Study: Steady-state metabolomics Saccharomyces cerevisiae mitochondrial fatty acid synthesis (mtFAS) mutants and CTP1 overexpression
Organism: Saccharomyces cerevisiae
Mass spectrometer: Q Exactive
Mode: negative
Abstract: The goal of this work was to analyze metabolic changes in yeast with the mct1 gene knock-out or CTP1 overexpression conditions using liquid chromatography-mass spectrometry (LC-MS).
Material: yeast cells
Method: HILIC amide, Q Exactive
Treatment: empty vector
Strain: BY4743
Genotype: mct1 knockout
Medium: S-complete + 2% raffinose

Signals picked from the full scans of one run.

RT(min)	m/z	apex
8.08	215.033	8.6e6
8.08	111.020	7.1e6
8.08	278.981	6.0e6
8.08	113.025	4.9e6
8.08	323.079	4.7e6
8.08	173.057	4.5e6
8.08	136.892	4.3e6
8.08	75.009	4.1e6
8.08	192.034	4.0e6
8.08	230.103	3.4e6
8.10	154.062	6.6e6
8.10	216.088	5.3e6
8.10	155.046	5.2e6
8.13	144.067	5.9e6
8.13	121.030	3.5e6
8.14	295.998	1.5e7
8.14	367.105	1.4e7
8.14	323.079	1.1e7
8.14	116.929	1.1e7
8.14	155.047	1.1e7
8.14	383.059	8.0e6
8.14	197.076	7.6e6
8.14	233.078	7.4e6
8.14	136.892	7.1e6
8.14	154.063	6.6e6
8.14	278.981	6.2e6
8.14	249.981	4.3e6
8.14	217.991	4.1e6
8.14	366.109	3.7e6
8.14	305.081	3.7e6
8.14	196.079	3.3e6
8.15	180.073	3.4e6
8.20	91.030	4.0e6
8.20	83.025	3.4e6
8.21	369.121	8.3e6
8.21	136.892	7.4e6
8.21	219.099	7.3e6
8.21	371.136	5.1e6
8.21	334.070	4.0e6
8.21	367.105	3.7e6
8.21	135.030	1.0e7
8.21	241.012	8.3e6
8.25	217.048	4.3e6
8.26	216.088	4.7e6
8.29	134.895	1.5e7
8.29	135.030	1.4e7
8.29	216.088	4.4e6
8.29	111.020	3.5e6
8.31	116.929	6.7e6
8.31	173.093	5.0e6
8.31	179.035	3.9e6
8.33	253.131	5.4e6
8.33	269.070	4.2e6
8.33	280.997	3.4e6
8.35	89.025	5.0e6
8.35	114.052	3.7e6
8.38	134.895	2.1e7
8.38	135.030	2.0e7
8.38	142.051	1.5e7
8.38	215.033	1.3e7
8.38	133.051	1.1e7
8.38	116.929	1.0e7
8.38	155.047	1.0e7
8.38	179.056	9.3e6
8.38	89.025	6.6e6
8.38	111.020	6.4e6
8.38	191.056	6.1e6
8.38	136.892	6.1e6
8.38	278.981	4.4e6
8.38	113.025	3.7e6
8.38	71.014	3.7e6
8.42	115.060	1.8e7
8.42	175.061	1.3e7
8.42	134.895	7.1e6
8.42	135.030	6.7e6
8.42	155.046	5.0e6
8.42	133.051	4.2e6
8.42	111.020	3.5e6
8.42	101.025	3.4e6
8.42	179.056	8.2e6
8.46	142.051	1.3e7
8.46	217.048	5.5e6
8.46	215.033	4.6e6
8.46	135.030	3.6e6
8.48	215.033	4.7e6
8.50	134.895	7.8e6
8.53	190.051	4.8e6
8.53	179.056	1.1e7
8.53	334.070	9.3e6
8.53	89.025	5.6e6
8.53	215.033	4.2e6
8.56	114.059	7.0e6
8.56	101.025	5.4e6
8.56	175.061	1.6e7
8.56	134.895	1.2e7
8.56	369.121	5.7e6
8.56	278.981	5.6e6
8.56	361.089	4.5e6
8.56	136.892	3.7e6
8.61	367.105	5.2e6
8.62	161.046	1.4e7
8.62	101.025	8.7e6
8.62	145.014	5.6e6
8.62	215.033	4.1e6
8.62	205.083	4.1e6
8.66	101.025	5.6e6
8.66	161.046	7.4e6
8.66	255.054	3.8e6
8.66	145.014	3.4e6
8.67	155.047	3.7e6
8.69	161.046	8.0e6
8.69	101.025	5.3e6
8.78	367.105	6.8e6
8.93	134.895	8.9e6
8.93	175.061	7.7e6
8.95	73.029	8.2e6
8.95	115.004	6.5e6
9.00	134.895	9.1e6
9.00	115.004	7.9e6
9.01	488.177	4.6e6
9.02	73.029	2.1e7
9.03	134.895	7.9e6
9.07	73.032	5.5e6
9.12	134.895	7.0e6
9.12	175.061	5.2e6
9.12	216.945	4.1e6
9.19	99.009	1.9e7
9.19	134.895	8.1e6
9.19	216.945	5.9e6
9.20	73.032	1.2e7
9.28	586.096	4.8e6
9.29	91.030	4.9e6
9.29	132.057	4.4e6
9.30	99.009	2.0e7
9.30	134.895	7.5e6
9.30	216.945	6.0e6
9.30	175.061	4.9e6
9.30	257.028	3.6e6
9.31	99.009	1.2e7
9.32	586.096	7.1e6
9.35	134.895	8.6e6
9.35	216.944	5.1e6
9.37	99.009	1.4e7
9.40	586.096	9.2e6
9.42	134.895	4.9e6
9.45	99.009	1.5e7
9.46	586.096	1.1e7
9.48	99.009	1.1e7
9.52	132.057	3.8e6
9.52	90.010	3.6e6
9.52	99.009	1.1e7
9.53	134.895	8.9e6
9.53	486.158	6.6e6
9.53	216.945	4.1e6
9.56	73.032	6.2e6
9.57	134.895	8.1e6
9.57	486.158	7.1e6
9.57	216.945	4.9e6
9.65	134.895	7.7e6
9.65	175.061	7.1e6
9.65	99.009	9.6e6
9.65	130.088	6.2e6
9.65	116.036	3.8e6
9.67	147.030	1.2e7
9.67	88.043	1.1e7
9.67	195.051	1.0e7
9.67	129.020	9.1e6
9.67	486.158	6.9e6
9.67	311.038	6.8e6
9.67	188.057	5.3e6
9.67	188.112	5.1e6
9.67	89.044	3.8e6
9.67	334.070	3.5e6
9.70	128.036	4.6e6
9.72	195.051	1.1e7
9.72	175.061	9.5e6
9.72	311.038	8.2e6
9.72	188.057	5.1e6
9.72	128.036	3.8e6
9.72	178.051	6.2e6
9.72	486.158	5.8e6
9.72	334.070	4.8e6
9.75	99.009	9.1e6
9.75	116.036	6.9e6
9.75	195.051	1.0e7
9.75	311.038	7.5e6
9.79	130.088	6.8e6
9.79	114.056	3.4e6
9.81	89.044	6.6e6
9.81	361.089	5.6e6
9.82	73.029	1.8e7
9.83	175.061	1.7e7
9.83	134.895	1.1e7
9.83	101.025	6.2e6
9.83	118.023	4.2e6
9.83	136.892	3.9e6
9.83	115.921	3.8e6
9.83	73.032	3.3e6
9.84	334.070	5.9e6
9.84	178.051	8.2e6
